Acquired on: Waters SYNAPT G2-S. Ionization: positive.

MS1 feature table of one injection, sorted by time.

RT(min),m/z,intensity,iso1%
14.90,749.5431,4.9e3,115
14.90,816.0581,4.6e3,-
14.90,748.2136,3.3e3,-
14.90,762.2346,3.2e3,-
14.90,810.0432,2.5e3,-
14.90,713.3576,2.2e3,-
14.99,746.6215,6.3e3,-
14.99,817.5993,4.5e3,-
14.99,705.0507,3.9e3,-
14.99,818.2326,2.9e3,-
14.99,832.4222,2.7e3,-
14.99,836.4230,2.6e3,-
15.05,769.0549,5.4e3,-
15.05,769.3259,4.6e3,-
15.05,769.4163,4.6e3,-
15.05,816.4081,3.3e3,-
15.13,508.7575,5.1e3,49
15.13,360.1840,5.1e3,-
15.13,783.6482,2.2e3,-
15.19,266.1593,8.0e3,-
15.19,827.9129,4.2e3,97
15.19,829.4198,3.9e3,-
15.19,754.3082,2.1e3,-
15.27,317.2178,6.9e3,-
15.27,347.1204,6.1e3,-
15.27,619.2532,5.8e3,-
15.27,162.1127,3.1e3,-
15.27,258.1093,2.9e3,-
15.27,828.0756,2.9e3,117
15.27,738.4198,2.5e3,-
15.27,130.0867,2.4e3,-
15.27,297.1438,1.9e3,-
15.27,347.2276,1.9e3,-
15.34,104.1073,4.1e3,-
15.34,193.1314,2.1e3,-
15.34,482.2701,1.9e3,-
15.34,476.2746,1.7e3,-
15.34,385.7244,1.6e3,-
15.34,330.1648,1.5e3,-
15.34,193.1086,1.5e3,-
15.34,261.1443,1.1e3,-
15.34,250.0930,9.3e2,-
15.40,296.0654,7.6e3,-
15.40,381.0784,3.7e3,-
15.40,442.7525,2.2e3,33
15.40,308.2163,1.9e3,-
15.40,610.8278,1.7e3,-
15.40,412.2446,1.4e3,-
15.40,307.0433,1.4e3,-
15.40,484.1156,1.3e3,-
15.40,385.2550,1.1e3,-
15.48,380.0939,1.9e3,-
15.48,236.9919,1.7e3,-
15.48,787.5855,8.9e2,-
15.48,665.1532,7.6e2,-
15.54,209.0104,1.7e3,-
15.54,268.1627,1.1e3,-
15.54,785.5995,9.2e2,-
15.54,423.0874,7.8e2,-
15.54,228.1713,7.6e2,-
15.54,766.6890,7.6e2,-
15.54,171.1485,6.4e2,-
15.62,100.0761,4.0e3,-
15.62,787.6153,3.0e3,30
15.62,800.6197,1.4e3,-
15.62,788.6023,1.3e3,-
15.62,788.6285,1.1e3,-
15.62,229.1548,1.1e3,-
15.62,825.6279,1.0e3,-
15.62,368.4229,9.0e2,-
15.62,840.6365,7.8e2,-
15.62,787.6339,7.7e2,-
15.62,519.1781,7.4e2,-
15.62,365.2773,5.8e2,-
15.62,371.3256,5.1e2,-
15.68,827.6469,6.0e3,54
15.68,282.0510,5.6e3,-
15.68,813.6319,4.0e3,54
15.68,775.6174,2.9e3,56
15.68,268.9778,2.4e3,-
15.68,792.6998,1.9e3,39
15.68,761.6014,1.8e3,56
15.68,505.1047,1.7e3,-
15.68,324.9857,1.6e3,-
15.68,551.3281,7.3e2,-
15.68,402.9799,6.8e2,-
15.76,789.6333,5.9e3,57
15.76,801.6328,4.9e3,48
15.76,794.7180,3.9e3,57
15.76,768.7013,2.5e3,63
15.76,839.6459,2.5e3,46
15.76,489.0538,2.0e3,-
15.76,400.9832,1.9e3,-
15.76,509.4548,1.2e3,-
15.76,754.6879,1.0e3,-
15.76,521.4551,8.8e2,-
15.76,833.7391,8.6e2,-
15.76,773.5920,8.6e2,67
15.76,375.2230,8.5e2,-
15.76,495.4397,8.4e2,-
15.76,491.0508,8.0e2,-
15.76,556.4402,7.2e2,-
15.76,429.2390,5.9e2,-
15.82,415.0353,7.6e3,45
15.82,266.9986,5.0e3,27
15.82,782.7188,4.1e3,39
15.82,820.7366,3.9e3,57
15.82,808.7345,3.8e3,36
15.82,834.7514,3.4e3,60
15.82,846.7519,2.0e3,56
15.82,795.7189,2.0e3,-
15.82,284.1367,1.9e3,-
15.82,780.7036,1.4e3,49
15.82,801.6856,1.4e3,-
15.82,445.1184,1.3e3,-
15.82,297.0456,1.1e3,-
15.82,401.9839,9.8e2,-
15.82,535.4699,9.6e2,-
15.82,668.6204,9.6e2,-
15.82,832.7372,9.6e2,-
15.82,809.7309,9.1e2,-
15.82,475.0016,8.9e2,-
15.82,577.1249,8.7e2,-
15.82,807.7273,7.9e2,-
15.82,844.7346,6.4e2,-
15.82,210.9910,6.0e2,-
15.82,313.2727,5.6e2,-
15.82,799.6695,5.5e2,-
15.88,822.7504,6.5e3,44
15.88,848.7653,6.0e3,51
15.88,503.1054,4.8e3,53
15.88,221.0843,3.8e3,25
15.88,537.4847,3.7e3,33
15.88,523.4690,3.7e3,30
15.88,283.0484,3.5e3,22
15.88,326.9649,3.5e3,-
15.88,223.0633,2.0e3,-
15.88,811.7652,1.5e3,-
15.88,308.0251,8.4e2,-
15.88,599.5030,8.2e2,-
15.88,192.9804,8.1e2,-
15.88,269.9781,7.4e2,-
15.88,372.1006,6.1e2,-
15.88,223.0267,5.1e2,-
15.96,810.7517,6.9e3,55
15.96,796.7339,6.0e3,55
15.96,836.7669,4.3e3,57
15.96,577.5163,3.6e3,32
15.96,603.5301,2.4e3,42
15.96,575.5000,1.8e3,-
15.96,668.6141,1.6e3,-
15.96,563.5007,1.4e3,54
15.96,601.5162,1.4e3,-
15.96,191.0017,1.2e3,-
15.96,490.0541,1.2e3,-
15.96,369.3511,1.1e3,-
15.96,280.1893,9.7e2,-
15.96,614.1707,9.5e2,-
15.96,120.9828,7.5e2,-
15.96,282.9928,7.1e2,-
15.96,359.0656,6.9e2,-
15.96,695.5897,6.0e2,-
15.96,211.9129,5.9e2,-
15.96,166.1078,5.7e2,-
15.96,792.6742,4.7e2,-
15.96,225.0617,4.2e2,-
16.02,207.0322,6.3e3,20
16.02,551.5013,5.6e3,38
16.02,549.4862,2.2e3,52
16.02,371.0635,1.6e3,34
16.02,579.5300,1.5e3,-
16.02,237.0792,1.4e3,-
16.02,829.7228,1.3e3,70
16.02,265.0191,1.1e3,-
16.02,815.7061,1.0e3,-
16.02,357.0118,1.0e3,-
16.02,291.9941,9.7e2,-
16.02,368.4271,9.3e2,-
16.02,841.7190,8.7e2,-
16.02,328.9625,8.5e2,-
16.02,827.7087,8.4e2,-
16.02,179.0356,7.9e2,-
16.02,445.0827,7.3e2,-
16.02,506.1015,6.9e2,-
16.02,209.9146,6.1e2,-
16.02,437.3131,6.0e2,-
16.02,446.1184,5.6e2,-
16.02,578.1230,3.9e2,-
16.10,824.7645,8.0e3,53
16.10,838.7796,4.2e3,49
16.10,565.5173,2.3e3,45
16.10,327.9647,1.2e3,-
16.10,605.5467,9.2e2,-
16.10,527.1548,8.1e2,-
16.10,801.6963,6.7e2,-
16.10,248.0587,6.3e2,-
16.10,843.7374,5.4e2,-
16.16,579.5381,9.8e2,53
16.16,834.7474,7.7e2,-
16.16,210.1559,7.2e2,-
16.16,521.1355,5.7e2,-
16.24,669.6190,9.7e2,-
16.24,515.5408,7.6e2,-
16.24,737.6347,7.0e2,-
16.24,829.7053,5.1e2,-
16.30,486.5047,1.2e3,-
16.30,371.1006,1.1e3,-
16.30,523.5991,8.2e2,-
16.30,228.1019,6.1e2,-
16.30,284.0456,5.4e2,-
16.30,299.1601,4.4e2,-
16.36,817.6720,1.9e3,-
16.36,696.6517,1.6e3,43
16.36,227.2004,9.6e2,-
16.36,813.6171,9.1e2,-
16.36,204.1510,9.1e2,-
16.36,827.6563,7.7e2,-
16.36,789.6421,6.9e2,-
16.36,815.6168,6.3e2,-
16.36,615.1761,6.0e2,-
16.36,666.6345,4.8e2,-
16.44,696.6436,1.2e3,-
16.44,839.6304,8.9e2,-
16.44,759.5562,8.6e2,-
16.44,801.6183,6.6e2,-
16.44,283.1789,6.3e2,-
16.44,224.0625,4.8e2,-
16.44,112.8957,4.0e2,-
16.50,751.2378,2.0e3,-
16.50,824.7734,1.3e3,-
16.50,170.1371,7.4e2,-
16.50,732.5413,7.2e2,-
16.50,723.5175,7.2e2,-
16.50,520.1356,6.7e2,-
16.50,765.6596,4.2e2,-
16.58,150.1127,1.0e3,-
16.58,841.6475,8.2e2,-
16.58,195.1572,8.0e2,-
16.58,267.9975,7.2e2,-
16.58,459.4680,4.7e2,-
16.64,133.0864,1.8e3,-
16.64,829.6692,1.1e3,-
16.64,311.2049,8.3e2,-
16.64,252.1963,8.1e2,-
16.64,838.2408,7.2e2,-
16.64,195.1131,6.7e2,-
16.64,151.0963,4.2e2,-
16.64,418.0312,4.0e2,-
16.64,164.1067,3.9e2,-
16.64,149.0600,3.4e2,-
16.72,551.6297,4.4e3,27
16.72,537.1640,3.4e3,-
16.72,786.5930,1.3e3,-
16.72,409.2810,1.2e3,-
16.72,822.7552,1.1e3,-
16.72,600.4657,1.0e3,-
16.72,764.5409,9.5e2,43
16.72,265.0192,7.6e2,-
16.72,761.5897,7.0e2,-
16.72,841.6753,6.3e2,-
16.72,804.6644,5.7e2,-
16.72,847.6528,5.4e2,-
16.72,797.7459,3.9e2,-
16.72,170.1184,3.6e2,-
16.72,566.6191,3.4e2,-
16.78,664.4539,2.4e3,25
16.78,381.2502,2.4e3,-
16.78,787.6003,1.2e3,-
16.78,206.1176,1.2e3,-
16.78,818.6713,9.8e2,-
16.78,186.1854,8.2e2,-
16.78,564.3556,8.1e2,-
16.78,838.7836,6.6e2,-
16.78,327.3812,6.1e2,-
16.78,813.5994,6.0e2,-
16.78,284.2945,5.8e2,-
16.78,792.6659,5.6e2,-
16.78,794.7050,5.3e2,-
16.78,731.5295,5.1e2,-
16.78,179.1176,4.9e2,-
16.78,376.2599,4.5e2,-
16.78,254.1377,4.3e2,-
16.83,209.1660,2.4e3,-
16.83,797.7313,4.8e2,-
16.92,845.6811,1.7e3,-
16.92,311.2021,1.0e3,-
16.92,297.2170,9.4e2,-
16.92,764.5333,7.8e2,-
16.92,837.6100,6.8e2,-
16.92,644.4884,6.5e2,-
16.92,521.1364,6.2e2,-
16.92,262.1811,5.8e2,-
16.92,744.5538,5.6e2,-
16.92,325.2119,5.4e2,-
16.92,688.5190,5.0e2,-
16.97,837.2228,1.6e3,-
16.97,752.2400,1.3e3,-
16.97,504.1126,1.0e3,-
16.97,226.1433,8.0e2,-
16.97,382.2525,7.8e2,-
16.97,665.4521,7.7e2,-
16.97,439.1992,7.0e2,-
16.97,298.3464,6.8e2,-
16.97,794.7263,6.5e2,-
16.97,297.2129,6.3e2,-
16.97,760.5762,6.3e2,-
16.97,495.2685,6.0e2,-
16.97,638.6049,4.8e2,-
16.97,249.1955,4.7e2,-
17.06,285.3355,1.2e3,-
17.06,343.2969,9.2e2,-
17.06,178.1219,8.1e2,-
17.06,701.4091,7.2e2,-
17.06,787.6186,6.8e2,-
17.06,776.5763,6.0e2,-
17.06,431.0934,5.9e2,-
17.06,811.7568,5.8e2,-
17.06,427.3863,5.7e2,-
17.06,282.2038,5.3e2,-
17.06,737.6372,4.5e2,-
17.11,327.2020,1.8e3,-
17.11,723.5093,1.3e3,-
17.11,786.5977,1.3e3,-
17.11,764.2125,1.2e3,-
17.11,166.1593,8.6e2,-
17.11,181.1338,7.5e2,-
17.11,520.1358,7.3e2,-
17.11,347.3118,4.9e2,-
17.11,250.1793,4.7e2,-
17.19,688.1972,5.2e3,-
17.19,380.2939,8.5e2,-
17.19,509.4546,8.2e2,-
17.19,371.3245,7.4e2,-
17.19,522.5870,7.0e2,-
17.19,327.0772,6.8e2,-
17.19,669.2047,5.3e2,-
17.19,401.2362,5.2e2,-
17.19,696.4360,5.0e2,-
17.19,800.6053,4.3e2,-
17.19,125.0597,4.2e2,-
17.25,614.1784,2.1e3,-
17.25,241.2337,9.7e2,-
17.25,835.5869,9.0e2,-
17.25,234.1855,8.0e2,-
17.25,349.3288,7.1e2,-
17.25,441.3189,6.5e2,-
17.25,711.2065,5.8e2,-
17.25,207.1488,4.9e2,-
17.25,230.1384,4.0e2,-
17.25,835.7485,3.8e2,-
17.31,125.0714,1.5e3,-
17.31,556.4403,9.5e2,-
17.31,411.3672,9.0e2,-
17.31,820.7275,6.7e2,-
17.31,844.6702,6.4e2,-
17.31,843.6611,6.4e2,-
17.31,158.1541,6.3e2,-
17.31,773.5781,5.8e2,-
17.31,268.0006,5.5e2,-
17.31,363.3070,5.0e2,-
17.31,775.6079,4.7e2,-
17.31,252.2005,4.5e2,-
17.31,327.3767,4.2e2,-
17.31,834.7661,3.7e2,-
17.31,272.2591,3.5e2,-
17.39,762.2156,7.8e3,-
17.39,309.1883,1.0e3,-
17.39,407.3354,8.3e2,-
17.39,814.6156,7.4e2,-
17.39,752.6333,6.4e2,-
17.39,751.5263,6.1e2,-
17.39,780.1566,5.5e2,-
17.39,299.1620,5.4e2,-
17.39,703.5015,4.9e2,-
17.39,343.9916,4.3e2,-
17.39,282.2078,4.0e2,-
17.45,237.1957,1.5e3,-
17.45,242.2840,1.2e3,-
17.45,745.5433,7.4e2,-
17.45,526.4284,5.9e2,-
17.45,220.1692,5.7e2,-
17.45,506.1016,5.3e2,-
17.45,503.3046,4.5e2,-
17.45,129.1390,4.2e2,-
17.45,364.3135,3.5e2,-
17.53,538.1621,2.5e3,-
17.53,608.3823,1.2e3,-
17.53,170.1355,1.2e3,-
17.53,551.5056,1.1e3,-
17.53,210.1850,1.1e3,-
17.53,829.6698,1.0e3,-
17.53,432.2787,9.4e2,-
17.53,512.4132,8.6e2,-
17.53,325.2110,7.1e2,-
17.53,195.1231,7.0e2,-
17.53,614.4829,6.9e2,-
17.53,751.5146,6.2e2,-
17.53,347.3143,5.9e2,-
17.53,801.6217,5.6e2,-
17.53,154.1233,5.4e2,-
